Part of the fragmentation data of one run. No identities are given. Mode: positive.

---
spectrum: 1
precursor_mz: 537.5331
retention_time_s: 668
mass: [282.265,299.292,283.267,281.281,537.533,300.299,284.271,264.252]
abundance: [100,19,18,15,3,3,2,1]

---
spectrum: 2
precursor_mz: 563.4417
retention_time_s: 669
mass: [563.441,560.519,561.522,307.189,95.015,308.192,149.071,159.092,93.037,107.052,133.074,559.511,119.055,147.092,105.037,161.069,131.057,121.071]
abundance: [100,25,8,6,2,1,1,1,1,1,1,1,1,1,1,1,1,1]

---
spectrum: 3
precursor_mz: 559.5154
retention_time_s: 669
mass: [559.515,307.190,149.070,135.090]
abundance: [100,3,1,1]

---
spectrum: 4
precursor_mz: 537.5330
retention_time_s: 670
mass: [282.265,283.268,299.292,281.281,264.252,284.274,300.302,256.246,537.536,257.247,535.305,497.277,534.510]
abundance: [100,20,17,11,4,4,3,2,2,2,2,2,1]

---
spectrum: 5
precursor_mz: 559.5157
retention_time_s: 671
mass: [559.515,307.189,557.452,149.070,147.090,557.406,109.068]
abundance: [100,4,1,1,1,1,1]

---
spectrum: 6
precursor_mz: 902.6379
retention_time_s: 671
mass: [834.648,835.651,836.655,837.650,856.632,900.690,899.703,835.537,835.458,857.631]
abundance: [100,57,16,4,2,2,1,1,1,1]

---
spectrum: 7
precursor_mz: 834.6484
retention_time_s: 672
mass: [834.649,831.110,831.618,832.113,210.169]
abundance: [100,2,1,1,1]

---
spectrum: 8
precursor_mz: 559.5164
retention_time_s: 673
mass: [559.516,307.190,557.451,305.194,557.526,145.072,107.054,133.085,302.275]
abundance: [100,3,2,1,1,1,1,1,1]

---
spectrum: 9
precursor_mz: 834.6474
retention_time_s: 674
mass: [834.648,831.113,831.613,830.611,831.685,226.933,832.707,832.644,766.564,496.322,832.136,294.936,801.583,802.619]
abundance: [100,2,2,1,1,1,1,1,1,1,1,1,1,1]

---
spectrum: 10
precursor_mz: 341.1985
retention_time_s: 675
mass: [341.197,339.178,297.322,280.246,338.330,91.018]
abundance: [100,21,9,6,5,5]

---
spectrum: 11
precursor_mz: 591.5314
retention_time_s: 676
mass: [591.531,335.281,336.288,589.516,588.543,337.262,310.296,589.396,262.244,333.268,294.266,325.201,331.256,227.162,158.936,359.286,356.376,311.306,373.178,588.446,177.062]
abundance: [100,27,6,4,3,3,2,2,1,1,1,1,1,1,1,1,1,1,1,1,1]

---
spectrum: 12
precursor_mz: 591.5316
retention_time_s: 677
mass: [591.529,335.281,588.541,589.529,589.481,336.284,589.423,589.401,337.260,310.296,574.542,311.303,332.243,131.057,369.071,269.205,429.297]
abundance: [100,36,18,6,6,6,5,4,3,3,3,3,3,2,2,2,2]

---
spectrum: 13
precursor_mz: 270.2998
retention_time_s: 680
mass: [270.299,186.200,226.234,102.093,187.202,227.235,69.029,254.228,184.182,268.253,169.788]
abundance: [100,45,22,7,5,4,4,3,3,3,3]

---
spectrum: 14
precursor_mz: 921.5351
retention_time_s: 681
mass: [625.221,643.232,626.223,627.219,919.691,644.233,645.231,921.533,903.519,642.224,628.223,904.528,646.230,905.520,593.194,565.193,583.212,629.217,594.209,647.237,595.196,639.288,918.621,576.197,585.202,918.177,919.603,551.260,917.671,906.530,549.199,582.207,584.213,567.201,610.213,566.192]
abundance: [100,48,42,39,24,22,18,18,12,12,11,8,7,7,4,4,4,2,2,2,2,2,2,2,2,2,2,2,2,1,1,1,1,1,1,1]

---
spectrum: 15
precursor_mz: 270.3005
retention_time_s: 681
mass: [270.300,186.198,226.234,187.203,227.238,184.183,102.092,100.081,97.067,148.061,188.207,230.126]
abundance: [100,25,10,5,4,3,3,2,2,2,2,2]

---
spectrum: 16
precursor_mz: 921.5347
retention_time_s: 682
mass: [625.221,643.231,626.225,627.220,644.232,645.232,628.222,903.524,921.540,593.196,642.223,904.526,905.521,919.690,583.211,595.193,565.198,646.226,594.195,585.206,584.208,567.193,629.229,566.201,906.529,582.202,647.236,624.215,607.257,549.213,918.678]
abundance: [100,39,39,33,16,14,13,11,10,9,8,7,6,5,4,4,4,3,3,2,2,2,2,2,2,2,1,1,1,1,1]

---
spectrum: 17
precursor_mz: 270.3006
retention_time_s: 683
mass: [270.299,186.199,226.235,102.097,227.238,187.199,100.077,254.230,111.087,184.170,124.055]
abundance: [100,31,17,3,3,3,2,2,2,2,2]

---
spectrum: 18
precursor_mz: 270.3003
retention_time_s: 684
mass: [270.300,186.199,226.235,187.202,102.095,184.184,204.039,83.050,230.119]
abundance: [100,49,17,7,7,4,3,2,2]

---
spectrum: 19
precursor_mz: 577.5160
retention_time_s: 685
mass: [577.513,321.265,307.192,575.424,575.372,575.490,95.051,428.377,574.513,149.067,324.352,296.316,352.384,291.238,139.088,95.016,381.198,131.059,339.174]
abundance: [100,15,15,7,7,6,5,4,4,4,3,3,3,3,3,3,3,3,3]

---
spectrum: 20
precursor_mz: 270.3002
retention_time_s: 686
mass: [270.300,186.199,226.234,187.203,184.184,72.040,132.959,227.239,229.119,95.053,209.144]
abundance: [100,35,16,6,3,2,2,2,2,2,2]

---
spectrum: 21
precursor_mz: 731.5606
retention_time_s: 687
mass: [731.560,349.189,350.194,729.610,381.343,383.352,729.550,147.091,121.070,728.602,428.369,161.108,149.108,201.145,135.087,384.362,728.571,351.201,429.366,293.190,203.156,349.261,597.483,123.088,189.140,241.177,243.192,175.126,369.342,355.180,227.938,382.346,257.208,229.175,687.455,341.228]
abundance: [100,87,24,7,6,5,3,3,3,3,3,3,3,2,2,2,2,2,2,2,2,1,1,1,1,1,1,1,1,1,1,1,1,1,1,1]

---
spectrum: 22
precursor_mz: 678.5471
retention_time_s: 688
mass: [678.547,422.298,614.548,358.297,615.551,423.304,331.252,675.590,424.305,676.591,616.559,359.301,332.256,676.529,220.149,383.355,136.044,612.538,675.526,290.228,376.307,165.067,303.256,384.360,356.379,107.056,425.307,349.259,543.513,175.125,279.212,150.060,636.572,607.389,407.306,161.106]
abundance: [100,37,27,13,12,6,5,5,3,3,3,3,2,2,2,2,2,1,1,1,1,1,1,1,1,1,1,1,1,1,1,1,1,1,1,1]

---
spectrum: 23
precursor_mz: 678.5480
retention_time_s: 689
mass: [678.548,422.299,614.548,358.298,615.551,423.302,331.251,359.303,360.313,675.591,136.045,676.536,424.304,220.145,332.254,616.539,369.341,676.591,226.933,178.096,206.130,383.356,150.064,601.535,341.207,541.456,407.268,664.535,148.095,276.216,420.281,636.599,107.059,376.316,543.495,663.526]
abundance: [100,37,27,19,12,9,5,5,3,3,2,2,2,2,2,1,1,1,1,1,1,1,1,1,1,1,1,1,1,1,1,1,1,1,1,1]

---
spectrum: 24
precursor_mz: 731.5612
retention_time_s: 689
mass: [349.188,731.562,350.190,729.602,381.340,383.360,161.107,729.544,135.089,428.367,384.361,215.160,351.194,728.599,429.370,147.089,177.143,175.121,123.084,159.091,728.522,110.072,107.052,145.074,229.180,203.160,347.249,189.136,179.117,297.251,257.208,379.330,137.104,449.318,298.246,191.168]
abundance: [100,94,19,11,7,6,6,5,4,4,4,4,4,3,3,3,3,2,2,2,2,2,2,2,1,1,1,1,1,1,1,1,1,1,1,1]

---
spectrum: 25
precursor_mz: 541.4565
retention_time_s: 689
mass: [541.455,282.267,284.280,300.313,90.943,264.255,499.272,311.289,265.258,283.260,539.203,327.220,200.931,539.254,366.179,538.513]
abundance: [100,14,14,13,10,9,8,7,7,6,6,5,5,5,5,4]

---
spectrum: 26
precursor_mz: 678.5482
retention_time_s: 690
mass: [678.548,422.300,614.547,615.552,358.299,423.302,359.300,424.301,331.252,360.317,616.557,136.047,150.063,675.592,220.145,663.531,617.558,332.260,383.359,206.132,675.514,676.605,276.214,676.538,407.272,543.510]
abundance: [100,37,31,16,15,10,5,3,3,3,3,2,2,2,1,1,1,1,1,1,1,1,1,1,1,1]

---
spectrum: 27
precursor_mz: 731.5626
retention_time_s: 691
mass: [349.188,731.563,350.190,383.359,381.344,147.090,161.107,729.600,149.107,428.367,728.603,121.072,201.146,297.239,175.122,665.514,382.340,159.092,109.068,119.055,320.285,215.160,369.345,351.196,349.265,134.078,361.219,359.287,83.050,205.176,384.354,189.135,221.211,107.054,287.263,347.237]
abundance: [100,81,24,14,12,10,9,9,9,6,5,5,4,4,4,4,4,3,3,3,3,3,3,3,2,2,2,2,2,2,2,2,2,2,2,2]

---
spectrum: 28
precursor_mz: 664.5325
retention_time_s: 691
mass: [664.534,408.284,600.530,344.282,601.529,409.287,293.119,410.290,603.462,369.341,226.930,362.293,661.478,345.285,662.515,466.456,136.046,347.302,661.557,121.074,158.936,599.500,602.536,149.107,97.068,407.294,495.260,519.431,345.239,344.220,598.515,333.258,361.264,558.506,184.865,263.201]
abundance: [100,37,30,13,13,9,5,5,4,4,4,3,3,3,3,3,3,3,2,2,2,2,2,2,2,2,2,2,2,1,1,1,1,1,1,1]

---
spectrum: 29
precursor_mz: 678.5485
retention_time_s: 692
mass: [678.549,422.299,614.548,358.297,615.551,423.303,359.303,331.254,360.312,220.146,424.299,675.589,616.550,150.063,383.358,136.046,206.132,663.529,356.376,361.318,543.512,276.219,376.314,636.582,676.552,147.092,279.107,433.334,675.547,419.289,407.272,616.467,408.278,221.153,290.235]
abundance: [100,35,29,15,12,11,5,3,2,2,2,2,2,2,1,1,1,1,1,1,1,1,1,1,1,1,1,1,1,1,1,1,1,1,1]

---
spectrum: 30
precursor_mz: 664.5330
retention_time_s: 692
mass: [664.534,600.534,408.283,601.534,344.283,409.287,346.302,410.288,161.108,661.537,136.047,602.538,603.449,97.069,147.090,345.282,662.548,179.158,344.230,347.294,406.274,370.349,496.288,333.266,95.052,191.005,90.942,121.075,661.643,369.346,519.439,135.088,231.119,84.993,158.942,603.538]
abundance: [100,36,30,17,15,7,4,3,3,3,2,2,2,2,2,2,2,2,1,1,1,1,1,1,1,1,1,1,1,1,1,1,1,1,1,1]

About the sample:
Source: Sarcophyton glaucum
Mass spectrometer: maXis
Run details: latitude and longitude as deposited: 7.83 N, 134.52 E; material: soft coral tissue, dried; method: C18 reverse phase, ESI positive, maXis; extract: dichloromethane-methanol (1:1); genotype: clade F
Study: Sarcophyton coral samples from Palau
